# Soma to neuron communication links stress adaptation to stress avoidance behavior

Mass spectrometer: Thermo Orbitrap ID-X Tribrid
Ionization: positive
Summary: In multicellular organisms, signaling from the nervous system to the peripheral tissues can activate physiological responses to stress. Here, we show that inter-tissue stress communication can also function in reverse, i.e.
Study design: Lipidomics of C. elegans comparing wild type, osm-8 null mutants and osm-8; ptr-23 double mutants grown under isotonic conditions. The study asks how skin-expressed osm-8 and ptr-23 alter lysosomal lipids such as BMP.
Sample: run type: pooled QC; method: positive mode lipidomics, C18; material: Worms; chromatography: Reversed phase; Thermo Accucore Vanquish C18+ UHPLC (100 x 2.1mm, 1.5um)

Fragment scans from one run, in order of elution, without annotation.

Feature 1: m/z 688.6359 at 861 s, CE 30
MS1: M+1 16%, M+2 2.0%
MZ	relative abundance
113.060	10000
325.274	6465
133.087	5444
114.064	4985
173.081	4753
382.291	4722
435.867	4561
90.042	3567

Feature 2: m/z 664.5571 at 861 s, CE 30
MZ	relative abundance
496.269	10000
552.331	6426
664.562	4365
495.266	3782
608.394	2832
440.206	2052
551.328	1495
439.203	1407
497.271	778
553.333	673
607.391	314
383.141	304
384.143	283
609.394	281

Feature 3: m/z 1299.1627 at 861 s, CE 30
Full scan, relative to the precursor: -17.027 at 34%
MZ	relative abundance
173.081	10000
257.747	1060
288.749	1044
227.922	1020
636.349	933
146.906	911
196.000	900

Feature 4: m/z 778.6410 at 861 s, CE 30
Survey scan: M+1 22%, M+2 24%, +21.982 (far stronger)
MZ	relative abundance
184.073	10000
185.077	2881
186.078	2390
187.081	465
752.856	281
259.741	274

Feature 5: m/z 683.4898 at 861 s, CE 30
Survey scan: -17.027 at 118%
MZ	relative abundance
113.059	10000
655.083	8760
478.138	8320
84.106	6436

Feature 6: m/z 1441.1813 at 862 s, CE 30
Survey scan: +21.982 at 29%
MZ	relative abundance
184.073	10000
1210.335	1274
475.781	987
166.087	967

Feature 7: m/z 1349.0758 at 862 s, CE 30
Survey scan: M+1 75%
MZ	relative abundance
380.848	10000
673.512	8530
541.785	8462
170.868	8291
438.088	7407
568.941	7251

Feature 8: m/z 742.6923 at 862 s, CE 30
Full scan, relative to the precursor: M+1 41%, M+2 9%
MZ	relative abundance
102.128	10000
571.549	4111
572.551	548
350.777	507
95.085	474
100.103	472
270.963	464
142.985	455
212.030	431
130.161	429

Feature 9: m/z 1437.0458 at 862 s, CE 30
MZ	relative abundance
577.521	10000
796.584	6831
737.507	4912
613.517	4490
184.074	3835
578.524	3259
156.876	2299
737.997	2083
297.213	1907
200.936	1815

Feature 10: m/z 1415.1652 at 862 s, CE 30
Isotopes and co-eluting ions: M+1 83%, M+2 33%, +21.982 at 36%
MZ	relative abundance
184.073	10000
804.065	2185
180.159	1647
229.984	1505
310.866	1426

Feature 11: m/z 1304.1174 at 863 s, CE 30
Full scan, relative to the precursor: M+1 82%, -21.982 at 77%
MZ	relative abundance
663.558	10000
607.390	1804
551.328	1752
495.265	1552
664.564	1016
603.532	257
496.270	256
608.402	212
439.207	208

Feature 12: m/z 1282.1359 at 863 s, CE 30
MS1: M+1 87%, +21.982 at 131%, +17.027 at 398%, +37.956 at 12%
MZ	relative abundance
173.081	10000
393.097	2144
269.897	1820
694.439	1786
690.691	1736
211.958	1707
230.231	1666
1106.407	1565

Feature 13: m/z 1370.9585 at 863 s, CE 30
MZ	relative abundance
607.391	10000
670.808	8774
181.097	8389
378.785	7861

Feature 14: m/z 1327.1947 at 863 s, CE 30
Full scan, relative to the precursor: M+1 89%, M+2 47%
MZ	relative abundance
686.438	10000
685.434	7065
664.554	4844
663.555	2905
664.681	1306
842.738	1260
395.297	1139

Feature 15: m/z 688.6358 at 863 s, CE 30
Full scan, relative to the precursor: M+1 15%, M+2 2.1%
MZ	relative abundance
451.230	10000
467.507	9414
114.887	9165
246.871	8867
85.101	8667

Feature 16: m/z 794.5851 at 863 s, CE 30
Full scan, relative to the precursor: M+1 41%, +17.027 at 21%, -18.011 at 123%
MZ	relative abundance
132.138	10000
184.073	4038
131.118	1008
216.051	904

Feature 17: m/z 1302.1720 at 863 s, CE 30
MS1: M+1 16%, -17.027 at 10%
MZ	relative abundance
180.134	10000
303.379	9263
737.464	8491
377.318	7988

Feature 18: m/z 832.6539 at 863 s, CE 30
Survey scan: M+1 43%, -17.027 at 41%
MZ	relative abundance
184.073	10000
604.535	906
118.486	624

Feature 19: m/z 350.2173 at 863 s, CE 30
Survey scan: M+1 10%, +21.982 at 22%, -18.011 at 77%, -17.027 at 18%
MZ	relative abundance
69.511	10000
94.043	9102
70.309	8042

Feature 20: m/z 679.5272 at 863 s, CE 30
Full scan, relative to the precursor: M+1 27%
MZ	relative abundance
551.326	10000
495.267	9663
607.391	7959
663.460	2113
591.237	1467
442.110	1313

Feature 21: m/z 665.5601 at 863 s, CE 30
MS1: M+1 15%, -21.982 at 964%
MZ	relative abundance
665.565	10000
497.273	6558
496.270	4338
553.334	4153
552.329	1877
609.398	1816
440.204	1641
441.209	1393
495.268	808
73.952	531
608.398	496
497.365	417
81.959	328
636.427	319

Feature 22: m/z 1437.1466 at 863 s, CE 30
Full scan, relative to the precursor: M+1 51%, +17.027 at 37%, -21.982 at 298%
MZ	relative abundance
796.583	10000
737.505	5947
578.521	5708
613.518	5210
577.522	5107
184.073	4246
516.993	3484
591.530	3450
895.845	3284

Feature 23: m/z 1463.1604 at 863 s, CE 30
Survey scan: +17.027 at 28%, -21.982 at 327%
MZ	relative abundance
639.530	10000
822.604	9058
763.532	6406
1249.384	3328
184.074	3298
569.282	3040

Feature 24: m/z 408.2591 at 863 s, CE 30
MZ	relative abundance
97.065	10000
217.055	8716
101.921	8701
401.430	8457
56.979	8428
61.963	7783
175.901	7710
240.183	6963

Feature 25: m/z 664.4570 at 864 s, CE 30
MZ	relative abundance
496.269	10000
552.331	6842
495.265	5634
608.394	2913
551.327	2094
440.207	2057
439.204	1904
607.387	497
604.538	478
497.278	440
383.143	380
384.148	358

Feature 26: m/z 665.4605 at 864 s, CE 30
MZ	relative abundance
497.273	10000
496.268	8557
553.335	7329
552.334	3931
609.401	2440
440.206	2398
495.266	2171
439.206	1400
441.207	1386
608.400	1344
605.531	868
73.951	699
384.138	601
326.873	558

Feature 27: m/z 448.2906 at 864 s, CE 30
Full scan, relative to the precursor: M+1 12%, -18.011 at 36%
MZ	relative abundance
88.112	10000
157.392	2793
261.657	2747
67.111	2537

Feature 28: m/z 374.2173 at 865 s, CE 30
MZ	relative abundance
88.112	10000
295.031	4897
50.922	4387
74.096	4302

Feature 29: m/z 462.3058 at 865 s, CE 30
MZ	relative abundance
88.112	10000
59.060	7759
165.910	7510
78.936	5410
342.984	5166
255.843	5156
64.091	4841

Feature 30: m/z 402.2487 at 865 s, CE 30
MZ	relative abundance
88.112	10000
102.128	6333
83.868	3931
65.329	3772
190.288	3621
132.612	3372
101.370	3259

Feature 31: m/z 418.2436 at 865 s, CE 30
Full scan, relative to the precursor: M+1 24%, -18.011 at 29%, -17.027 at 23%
MZ	relative abundance
88.112	10000
74.096	7017
68.099	5854
162.210	5381
141.825	4604

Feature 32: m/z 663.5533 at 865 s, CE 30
MZ	relative abundance
495.266	10000
663.563	7720
551.328	5811
439.203	2529
607.391	2290
496.269	1425
552.332	977
608.396	567
383.142	421
603.529	344
440.206	276

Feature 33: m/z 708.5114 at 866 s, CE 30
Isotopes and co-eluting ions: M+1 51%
MZ	relative abundance
551.328	10000
495.266	9526
607.391	7026
663.455	3193
439.203	1398
496.270	1268
552.333	1121
608.390	873
664.460	524
567.528	208

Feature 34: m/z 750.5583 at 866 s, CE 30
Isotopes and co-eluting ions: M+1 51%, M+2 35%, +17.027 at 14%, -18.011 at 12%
MZ	relative abundance
88.112	10000
184.073	466

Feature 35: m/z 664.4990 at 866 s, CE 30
MZ	relative abundance
496.269	10000
552.332	6611
495.266	4207
608.394	3101
440.207	2312
551.328	1475
439.205	1417
497.269	650
553.337	501
383.139	319
607.394	318
496.174	269
384.142	247
604.539	229

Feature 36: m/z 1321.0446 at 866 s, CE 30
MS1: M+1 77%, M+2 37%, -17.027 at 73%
MZ	relative abundance
238.076	10000
204.567	9038
149.948	8730

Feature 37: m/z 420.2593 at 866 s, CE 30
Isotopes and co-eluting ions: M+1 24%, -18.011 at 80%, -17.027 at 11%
MZ	relative abundance
74.977	10000
100.931	9380
117.879	8296
54.430	8042

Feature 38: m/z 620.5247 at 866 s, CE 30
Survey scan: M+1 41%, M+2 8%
MZ	relative abundance
325.275	10000
184.074	6128
253.880	5645
335.258	5464
536.306	5347

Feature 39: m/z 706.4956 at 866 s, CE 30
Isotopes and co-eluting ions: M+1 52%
MZ	relative abundance
565.518	10000
495.265	6963
551.332	6196
607.390	5708
663.455	1896
439.199	1245
95.085	1126

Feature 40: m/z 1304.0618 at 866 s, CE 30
MZ	relative abundance
663.567	10000
662.594	1350
396.655	1192
562.304	1087
298.694	1017
161.906	976

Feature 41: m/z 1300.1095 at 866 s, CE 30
MZ	relative abundance
313.295	10000
841.191	9824
191.800	9395

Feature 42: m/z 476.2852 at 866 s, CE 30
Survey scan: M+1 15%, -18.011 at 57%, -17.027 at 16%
MZ	relative abundance
101.059	10000
91.003	9199
66.260	8999
64.104	7881
86.412	7373

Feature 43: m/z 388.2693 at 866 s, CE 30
MZ	relative abundance
88.112	10000
123.528	2795
210.587	2625
102.709	2583
104.663	2137

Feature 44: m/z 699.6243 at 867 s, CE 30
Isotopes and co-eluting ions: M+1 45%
MZ	relative abundance
123.116	10000
88.112	8970
184.073	7959
403.247	6631
202.107	6445

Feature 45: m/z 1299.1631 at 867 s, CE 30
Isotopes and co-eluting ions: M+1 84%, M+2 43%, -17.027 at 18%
MZ	relative abundance
227.538	10000
451.892	9419
357.673	9399

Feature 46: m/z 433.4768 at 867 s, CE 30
MZ	relative abundance
59.060	10000
88.112	5122
97.101	4368
353.994	3176
74.097	2942
139.922	2693

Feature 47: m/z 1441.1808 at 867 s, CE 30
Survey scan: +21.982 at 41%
MZ	relative abundance
1317.142	10000
184.074	9897
403.689	9795
1219.693	9712
1046.201	9634
951.547	9438
273.821	8916
846.168	8813
366.655	8691
331.099	8687
426.792	8647
379.827	8457
617.637	8452
959.120	8428

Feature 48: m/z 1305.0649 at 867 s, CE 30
MZ	relative abundance
664.519	10000
250.472	9517
408.514	8823
523.494	8789
261.465	8447
145.380	8438
169.455	8145

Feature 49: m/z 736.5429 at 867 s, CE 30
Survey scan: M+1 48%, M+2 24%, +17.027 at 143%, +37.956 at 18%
MZ	relative abundance
164.009	10000
693.481	6162
120.966	5142
534.224	4641

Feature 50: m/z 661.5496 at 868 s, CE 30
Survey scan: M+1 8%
MZ	relative abundance
304.177	10000
567.919	9834
214.259	9644
118.928	9033
486.791	8608
341.295	8599
242.964	8032
128.991	7905

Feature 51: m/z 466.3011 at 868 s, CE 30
MZ	relative abundance
134.842	10000
82.736	7559
203.437	7437
71.487	7202
181.428	7173

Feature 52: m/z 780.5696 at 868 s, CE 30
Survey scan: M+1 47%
MZ	relative abundance
118.122	10000
184.074	2390
140.069	1224

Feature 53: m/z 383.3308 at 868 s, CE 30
MZ	relative abundance
383.331	10000
86.090	2524
137.057	2488
119.053	2267

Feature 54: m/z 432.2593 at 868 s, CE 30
MZ	relative abundance
88.112	10000
161.114	2109
291.352	2041
317.016	1829

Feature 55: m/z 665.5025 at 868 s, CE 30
MZ	relative abundance
497.272	10000
496.271	8613
665.495	6792
553.334	6509
552.333	3337
609.399	3306
440.207	2830
441.212	1345
356.677	1069
287.255	1041
495.271	999
247.878	946

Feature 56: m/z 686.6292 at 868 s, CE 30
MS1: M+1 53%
MZ	relative abundance
113.060	10000
173.081	9510
559.304	6375
92.126	5659

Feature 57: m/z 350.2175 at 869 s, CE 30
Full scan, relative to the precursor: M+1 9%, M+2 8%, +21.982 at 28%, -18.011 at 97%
MZ	relative abundance
214.992	10000
83.734	9619

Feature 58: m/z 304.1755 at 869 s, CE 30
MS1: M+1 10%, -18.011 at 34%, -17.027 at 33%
MZ	relative abundance
116.659	10000
124.710	8662
220.330	8628
225.341	8481

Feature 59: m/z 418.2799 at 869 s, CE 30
MZ	relative abundance
88.112	10000
53.504	5171
93.785	4536
131.635	4453

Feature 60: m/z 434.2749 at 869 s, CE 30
MZ	relative abundance
88.112	10000
74.097	4941
90.021	4233
67.032	4204

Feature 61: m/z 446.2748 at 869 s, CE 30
MZ	relative abundance
88.112	10000
99.043	3862
102.128	3496
59.060	3408
384.279	3064
144.063	2812

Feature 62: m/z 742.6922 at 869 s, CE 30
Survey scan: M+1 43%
MZ	relative abundance
295.046	10000
240.793	8989
202.201	8809
195.215	8501

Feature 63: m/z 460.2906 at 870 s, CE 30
MZ	relative abundance
383.314	10000
88.112	9902
159.065	9795
119.086	8550
102.128	7524
59.060	7217
285.320	4849
265.847	4253
104.962	3823

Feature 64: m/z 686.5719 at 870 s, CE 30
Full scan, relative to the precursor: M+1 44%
MZ	relative abundance
113.060	10000
292.875	8778
99.526	7846
106.178	7282
88.140	7126
85.801	6786

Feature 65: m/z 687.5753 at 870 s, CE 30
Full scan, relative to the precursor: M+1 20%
MZ	relative abundance
297.243	10000
133.086	4158
251.314	4028
474.128	3857
612.182	3601
89.059	3433

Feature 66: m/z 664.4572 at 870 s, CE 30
MZ	relative abundance
496.269	10000
552.331	6514
495.265	5176
608.393	2732
551.329	2209
440.206	1943
439.204	1704
607.392	595
383.140	556
497.274	475
496.176	301
553.341	292
97.065	284
644.221	255

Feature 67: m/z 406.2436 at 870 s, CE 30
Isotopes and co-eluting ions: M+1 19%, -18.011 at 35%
MZ	relative abundance
88.112	10000
240.294	3684
113.060	3638
166.188	3218

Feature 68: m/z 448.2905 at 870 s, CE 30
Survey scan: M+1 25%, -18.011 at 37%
MZ	relative abundance
88.112	10000
59.060	2517
55.682	2443
77.895	2032
78.541	1992
100.585	1979
51.167	1943
217.591	1913
59.411	1876
104.805	1866
52.892	1842

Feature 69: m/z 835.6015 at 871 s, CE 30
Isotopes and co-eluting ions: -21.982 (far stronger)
MZ	relative abundance
184.074	10000
146.982	4370
652.535	4116
776.526	2693
835.599	1387
630.558	1174
651.537	975
469.094	638
102.006	629

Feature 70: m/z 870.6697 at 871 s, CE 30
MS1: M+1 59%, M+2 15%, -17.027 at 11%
MZ	relative abundance
184.073	10000
812.623	774
192.848	494
249.044	469
223.049	460

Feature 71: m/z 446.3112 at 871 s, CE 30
MZ	relative abundance
88.112	10000
102.127	2954
99.027	2866
54.913	2434

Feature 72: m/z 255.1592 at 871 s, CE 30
MZ	relative abundance
97.064	10000
198.242	9844
109.102	9790
93.070	9043
109.065	8442
218.834	7725

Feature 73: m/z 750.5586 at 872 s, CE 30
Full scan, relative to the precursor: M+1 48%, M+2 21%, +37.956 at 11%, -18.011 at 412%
MZ	relative abundance
88.112	10000
184.072	429
164.008	271
707.508	225

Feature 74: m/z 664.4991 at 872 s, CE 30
MZ	relative abundance
496.269	10000
552.332	6348
495.265	3706
608.394	2786
664.489	1964
440.207	1937
439.204	1613
551.330	1290
497.272	559
384.147	396
607.387	383
553.335	356
496.176	302
383.141	262

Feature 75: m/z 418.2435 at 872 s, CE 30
MZ	relative abundance
88.112	10000
323.293	8335
314.128	5908
176.460	5083

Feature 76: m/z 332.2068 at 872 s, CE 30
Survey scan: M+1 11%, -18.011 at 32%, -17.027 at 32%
MZ	relative abundance
88.112	10000
96.046	7134
88.009	7080
181.386	6963
89.654	6396
119.810	6274
107.494	6108
86.722	6035

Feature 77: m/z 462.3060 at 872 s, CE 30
MZ	relative abundance
88.112	10000
59.060	5913
60.943	5361
242.755	5186
51.022	5127
261.231	5034
71.999	4780

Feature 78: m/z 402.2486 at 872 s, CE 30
MZ	relative abundance
88.112	10000
114.244	6772
66.672	6621
119.345	6489
104.475	6323

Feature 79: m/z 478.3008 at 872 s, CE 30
MZ	relative abundance
88.112	10000
65.989	1014
121.101	909
401.422	898

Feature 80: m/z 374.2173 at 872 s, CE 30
MZ	relative abundance
51.496	10000
181.091	8477

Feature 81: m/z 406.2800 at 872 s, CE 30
MZ	relative abundance
238.521	10000
62.018	9697
91.298	8896
78.305	8354
93.361	7891
179.530	7729

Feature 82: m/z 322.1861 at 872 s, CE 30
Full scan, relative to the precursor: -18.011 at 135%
MZ	relative abundance
168.312	10000
270.509	9683

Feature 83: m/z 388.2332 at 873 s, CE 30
MZ	relative abundance
88.112	10000
218.725	3022
149.473	2944
57.935	2812
137.832	2539
67.395	2452

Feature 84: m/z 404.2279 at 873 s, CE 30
MZ	relative abundance
88.112	10000
115.076	5127
218.073	4893
213.052	4543

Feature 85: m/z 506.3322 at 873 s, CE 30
MZ	relative abundance
88.112	10000
236.751	4939
445.240	4214
114.014	3833

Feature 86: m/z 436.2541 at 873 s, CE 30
MZ	relative abundance
149.023	10000
167.034	2573
71.085	1729
57.070	1278

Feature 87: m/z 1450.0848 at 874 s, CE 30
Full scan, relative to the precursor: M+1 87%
MZ	relative abundance
603.535	10000
565.518	8955
566.531	1318
604.539	1315
908.243	673
862.578	641
1093.442	567
587.772	543
249.906	526
170.079	494

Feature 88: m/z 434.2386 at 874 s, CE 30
MZ	relative abundance
88.112	10000
123.080	8848
59.060	8433
276.042	8062
254.309	7251
120.087	6289

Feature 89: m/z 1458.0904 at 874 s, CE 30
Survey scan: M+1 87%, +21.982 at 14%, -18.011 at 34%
MZ	relative abundance
603.537	10000
337.278	3188
591.539	2725
741.287	2340

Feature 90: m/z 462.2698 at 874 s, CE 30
MZ	relative abundance
102.127	10000
88.112	8179
218.807	6167
347.209	5928
406.214	5801

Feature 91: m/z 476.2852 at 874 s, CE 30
MZ	relative abundance
59.060	10000
102.127	6631
135.118	5166
169.816	4988
